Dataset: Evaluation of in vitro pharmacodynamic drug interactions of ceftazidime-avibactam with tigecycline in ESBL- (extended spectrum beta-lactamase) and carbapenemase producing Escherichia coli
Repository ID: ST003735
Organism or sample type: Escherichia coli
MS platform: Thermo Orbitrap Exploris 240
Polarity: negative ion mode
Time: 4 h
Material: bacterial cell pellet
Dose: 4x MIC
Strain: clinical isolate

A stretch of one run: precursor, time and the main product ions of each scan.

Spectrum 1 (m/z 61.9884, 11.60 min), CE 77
peak	m/z	norm. int.
1	45.9935	7
2	61.9885	100

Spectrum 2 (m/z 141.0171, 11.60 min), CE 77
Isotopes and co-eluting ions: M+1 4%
peak	m/z	norm. int.
1	59.0140	100

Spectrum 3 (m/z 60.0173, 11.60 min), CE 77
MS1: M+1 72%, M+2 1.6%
peak	m/z	norm. int.
1	60.0173	100

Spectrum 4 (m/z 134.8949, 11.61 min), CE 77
peak	m/z	norm. int.
1	90.0472	4
2	91.0506	1
3	99.9259	11
4	118.0140	1
5	134.8949	100

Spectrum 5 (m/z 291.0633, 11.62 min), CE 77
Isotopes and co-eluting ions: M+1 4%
peak	m/z	norm. int.
1	91.0506	38
2	132.0303	100
3	136.0442	91
4	250.7922	19

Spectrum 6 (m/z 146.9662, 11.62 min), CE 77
peak	m/z	norm. int.
1	45.9935	5
2	61.9884	100
3	81.9059	5
4	103.0593	6

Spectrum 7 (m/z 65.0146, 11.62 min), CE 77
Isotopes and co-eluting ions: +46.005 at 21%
peak	m/z	norm. int.
1	59.8355	6
2	65.0147	100

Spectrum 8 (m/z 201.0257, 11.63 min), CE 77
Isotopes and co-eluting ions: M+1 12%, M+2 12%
peak	m/z	norm. int.
1	59.0139	100
2	114.8524	3
3	157.0369	7
4	201.0264	10

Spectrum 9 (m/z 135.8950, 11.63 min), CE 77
peak	m/z	norm. int.
1	74.0163	2
2	74.0240	14
3	91.0506	100
4	118.0333	5
5	119.0173	26
6	135.8951	7

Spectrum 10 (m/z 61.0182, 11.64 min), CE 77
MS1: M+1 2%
peak	m/z	norm. int.
1	61.0182	100

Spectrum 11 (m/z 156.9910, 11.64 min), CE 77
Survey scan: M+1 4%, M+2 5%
peak	m/z	norm. int.
1	46.2226	8
2	52.8237	8
3	53.2894	8
4	55.0218	7
5	59.0139	100
6	75.8462	7
7	132.3620	8

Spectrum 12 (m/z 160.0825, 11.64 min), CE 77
peak	m/z	norm. int.
1	74.0160	25
2	97.0286	14
3	98.0628	65
4	115.0898	23
5	143.0566	49
6	160.0822	100
